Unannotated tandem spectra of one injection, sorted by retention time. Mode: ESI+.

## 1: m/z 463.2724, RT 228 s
{"peaks": [[107.0489, 100], [108.0537, 17], [121.0692, 13], [131.0493, 42], [133.0645, 14], [144.0554, 16], [147.0778, 16], [157.0657, 19], [173.0599, 49], [174.0652, 19], [187.1131, 15], [197.0614, 13], [203.0730, 13], [215.0658, 13]]}

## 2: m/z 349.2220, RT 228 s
{"peaks": [[107.0476, 97], [117.0688, 65], [123.0659, 50], [123.0836, 50], [131.0856, 83], [158.1177, 52], [159.0744, 63], [168.0922, 53], [173.0597, 84], [181.0538, 54], [181.0991, 50], [183.1036, 56], [333.2016, 100], [347.1776, 80]]}

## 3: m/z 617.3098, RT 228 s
{"peaks": [[121.0681, 55], [129.0693, 37], [145.0636, 31], [161.0630, 39], [193.0905, 31], [193.1267, 30], [227.1488, 29], [335.0970, 34], [349.1912, 32], [359.2296, 31], [377.1621, 29], [437.2121, 33], [615.2411, 100], [615.3284, 30]]}

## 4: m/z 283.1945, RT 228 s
{"peaks": [[83.8732, 6], [107.0491, 100], [108.0549, 9], [133.0618, 14], [146.0702, 6], [147.0810, 12], [151.0592, 6], [165.0701, 8], [168.0972, 6], [181.0645, 8], [189.1275, 7], [194.0000, 6], [195.0812, 8], [211.0753, 10]]}

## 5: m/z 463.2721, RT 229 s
{"peaks": [[107.0489, 82], [121.0660, 25], [131.0498, 34], [144.0603, 21], [145.0631, 31], [147.0822, 41], [173.0590, 100], [185.0961, 17], [203.0703, 16], [211.0771, 24], [307.1792, 18], [349.1820, 17], [445.2338, 15], [463.2655, 20]]}

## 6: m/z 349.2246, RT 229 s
{"peaks": [[107.0480, 60], [119.0742, 39], [119.0906, 39], [144.0565, 100], [161.0959, 49], [176.1504, 37], [193.1285, 37], [207.1388, 45], [251.1119, 35], [303.1060, 41], [305.1798, 34], [317.0770, 36], [331.1926, 35], [347.1802, 49]]}

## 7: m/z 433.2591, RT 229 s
{"peaks": [[107.0487, 100], [119.0511, 23], [131.0487, 63], [144.0568, 15], [145.0652, 21], [149.0594, 33], [157.0660, 27], [173.0600, 35], [173.0981, 22], [185.0614, 25], [185.0936, 24], [189.1257, 24], [203.0686, 17], [307.1671, 16]]}

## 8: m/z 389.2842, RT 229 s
{"peaks": [[131.0491, 70], [135.0757, 62], [153.0564, 53], [157.0641, 63], [157.0891, 50], [167.0742, 69], [181.0536, 53], [190.0773, 53], [205.1322, 100], [218.0778, 64], [251.1167, 52], [265.0772, 60], [333.1642, 89], [373.1943, 92]]}

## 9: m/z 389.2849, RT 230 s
{"peaks": [[76.0895, 61], [96.0876, 100], [131.0445, 66], [144.0552, 93], [145.0995, 71], [149.0234, 95], [167.0727, 100], [205.1272, 68], [209.1196, 84], [213.1156, 80], [226.0636, 68], [251.1232, 70], [347.2145, 97], [387.2316, 83]]}

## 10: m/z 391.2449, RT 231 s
{"peaks": [[131.0890, 17], [148.0488, 16], [149.0215, 19], [156.0541, 16], [156.1038, 16], [213.1161, 24], [215.1076, 19], [221.1015, 35], [251.1251, 22], [283.1045, 19], [333.1693, 29], [373.1973, 25], [374.1970, 32], [389.2509, 100]]}

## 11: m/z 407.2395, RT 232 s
{"peaks": [[107.0852, 49], [117.0721, 46], [123.0493, 47], [133.1015, 50], [152.0654, 58], [161.0570, 40], [233.1083, 70], [251.0724, 54], [251.1260, 100], [291.1660, 44], [293.1354, 44], [294.1360, 43], [389.1934, 45], [390.1989, 41]]}

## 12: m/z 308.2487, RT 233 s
{"peaks": [[94.0684, 13], [122.0598, 63], [123.0658, 27], [136.0743, 39], [137.0846, 14], [149.0944, 8], [176.1103, 9], [179.1308, 26], [190.1208, 8], [192.1385, 25], [206.1511, 8], [262.2166, 19], [290.2128, 100], [291.2125, 19]]}

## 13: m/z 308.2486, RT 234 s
{"peaks": [[94.0628, 19], [122.0611, 95], [123.0649, 25], [128.1155, 16], [136.0758, 58], [137.0783, 34], [150.0907, 19], [162.0877, 15], [179.1287, 44], [192.1374, 43], [246.1901, 18], [262.2190, 22], [290.2106, 100], [291.2194, 17]]}

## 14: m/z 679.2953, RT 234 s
{"peaks": [[149.0963, 38], [163.1084, 40], [181.0528, 46], [187.1457, 43], [307.1564, 37], [335.1815, 66], [336.1759, 52], [351.2129, 100], [358.2016, 43], [365.1420, 42], [365.1904, 46], [367.2077, 54], [481.2934, 40], [677.3291, 43]]}

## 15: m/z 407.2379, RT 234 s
{"peaks": [[99.0419, 33], [121.0622, 57], [146.0761, 49], [160.0540, 36], [160.8827, 33], [187.1147, 33], [193.0899, 49], [247.1342, 36], [249.1245, 38], [251.1258, 80], [252.1312, 67], [293.1302, 52], [297.1053, 33], [407.2414, 100]]}

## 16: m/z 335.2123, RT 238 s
{"peaks": [[91.0522, 100], [103.0544, 60], [130.0767, 65], [148.0802, 71], [152.0663, 66], [156.0665, 65], [160.0867, 60], [162.1312, 62], [165.0663, 92], [167.0623, 67], [180.0302, 67], [184.0450, 65], [200.0880, 60], [219.1452, 65]]}

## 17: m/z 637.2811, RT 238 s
{"peaks": [[137.0619, 45], [147.0810, 51], [149.0999, 54], [166.0694, 44], [181.0477, 68], [211.0929, 90], [293.1349, 48], [299.1577, 54], [335.1787, 73], [349.1963, 45], [440.1461, 100], [635.3528, 48], [635.3746, 83], [635.3856, 67]]}

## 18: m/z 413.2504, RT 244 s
{"peaks": [[63.9886, 52], [105.0670, 73], [117.0777, 77], [119.8619, 49], [153.0957, 48], [161.0670, 81], [163.1100, 100], [173.0932, 68], [175.0780, 77], [181.0455, 58], [209.1226, 66], [233.0900, 63], [341.2270, 49], [411.2209, 68]]}

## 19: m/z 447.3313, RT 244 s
{"peaks": [[175.1175, 57], [179.0694, 75], [245.1198, 61], [251.1240, 75], [251.1613, 100], [265.1114, 75], [293.1291, 59], [372.9609, 61], [391.2100, 91], [403.2585, 58], [431.2004, 58], [431.2428, 58], [433.2487, 90], [445.2695, 75]]}

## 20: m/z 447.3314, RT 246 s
{"peaks": [[124.0607, 36], [151.0415, 41], [222.0575, 38], [251.1163, 37], [267.2267, 43], [274.7984, 39], [333.1623, 39], [335.1829, 100], [391.2169, 43], [428.2121, 40], [431.2304, 54], [431.2638, 59], [432.2467, 40], [443.4203, 52]]}

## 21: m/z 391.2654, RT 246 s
{"peaks": [[91.0560, 81], [105.0699, 56], [131.0014, 100], [135.0424, 52], [135.0817, 58], [163.0390, 51], [171.0966, 61], [175.0811, 58], [180.0356, 55], [186.0999, 53], [192.0773, 55], [245.1322, 52], [389.1904, 85], [389.2552, 59]]}

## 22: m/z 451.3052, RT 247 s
{"peaks": [[251.1242, 20], [280.1536, 18], [291.1578, 14], [293.1427, 22], [333.1334, 14], [333.1758, 14], [335.1806, 100], [336.1857, 17], [377.1945, 24], [393.2245, 29], [394.2102, 15], [394.2347, 20], [433.2531, 29], [449.2541, 31]]}

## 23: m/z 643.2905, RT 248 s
{"peaks": [[137.0605, 16], [145.0630, 17], [153.0561, 13], [161.0555, 16], [163.0763, 18], [167.0725, 100], [173.0579, 19], [181.0495, 57], [191.0705, 45], [192.0759, 15], [205.0839, 12], [257.1969, 13], [264.0803, 13], [417.1519, 35]]}

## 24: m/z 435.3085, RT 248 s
{"peaks": [[100.9329, 50], [171.0999, 75], [173.0973, 44], [183.1334, 45], [193.1183, 46], [208.0646, 47], [209.0841, 64], [235.1288, 64], [335.1843, 100], [377.2247, 62], [391.2253, 60], [417.2183, 47], [417.2568, 60], [433.2467, 85]]}

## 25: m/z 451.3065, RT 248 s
{"peaks": [[105.0711, 41], [107.0842, 43], [125.0557, 41], [227.1357, 37], [251.1277, 37], [265.1359, 40], [309.1664, 98], [335.1840, 99], [337.1921, 55], [349.1975, 50], [393.2232, 37], [431.2237, 43], [433.2507, 61], [449.2511, 100]]}

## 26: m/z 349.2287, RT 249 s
{"peaks": [[97.0648, 60], [107.0880, 62], [129.0716, 90], [131.0786, 59], [133.0623, 67], [147.0399, 61], [165.0969, 60], [179.1055, 64], [190.0870, 60], [197.0475, 62], [251.1254, 100], [252.1238, 98], [288.7154, 61], [347.1849, 71]]}

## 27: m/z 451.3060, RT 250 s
{"peaks": [[121.0435, 24], [251.1246, 45], [252.1280, 23], [258.0870, 27], [293.1772, 28], [309.1688, 32], [335.1855, 100], [377.1878, 30], [393.2224, 27], [433.2119, 23], [433.2554, 45], [434.2623, 26], [435.2747, 25], [449.2470, 77]]}

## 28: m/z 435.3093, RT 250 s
{"peaks": [[159.1177, 59], [167.0650, 49], [173.1389, 38], [211.1592, 43], [248.1064, 39], [291.1851, 46], [317.1413, 46], [319.1559, 43], [335.1820, 61], [345.2240, 39], [417.2218, 42], [417.2686, 61], [419.2335, 57], [433.2529, 100]]}

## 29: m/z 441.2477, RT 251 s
{"peaks": [[107.0871, 40], [161.0566, 36], [167.0700, 31], [197.0752, 66], [211.0941, 65], [242.0947, 35], [245.1439, 38], [253.1017, 37], [261.1092, 100], [262.1142, 38], [265.0916, 35], [267.1185, 79], [313.1656, 35], [388.8444, 29]]}

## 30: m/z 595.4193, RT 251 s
{"peaks": [[159.0792, 9], [161.0582, 8], [167.0698, 24], [168.0671, 9], [177.0911, 8], [219.0995, 8], [309.1775, 100], [310.1808, 26], [323.0935, 7], [379.2068, 7], [419.2006, 7], [575.3030, 7], [592.3215, 7], [593.3279, 17]]}

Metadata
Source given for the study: LapTop
MS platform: maXis
Study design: 47 runs from 96-well plate positions, measured on a maXis instrument.
Data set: LapTop v2
Accession: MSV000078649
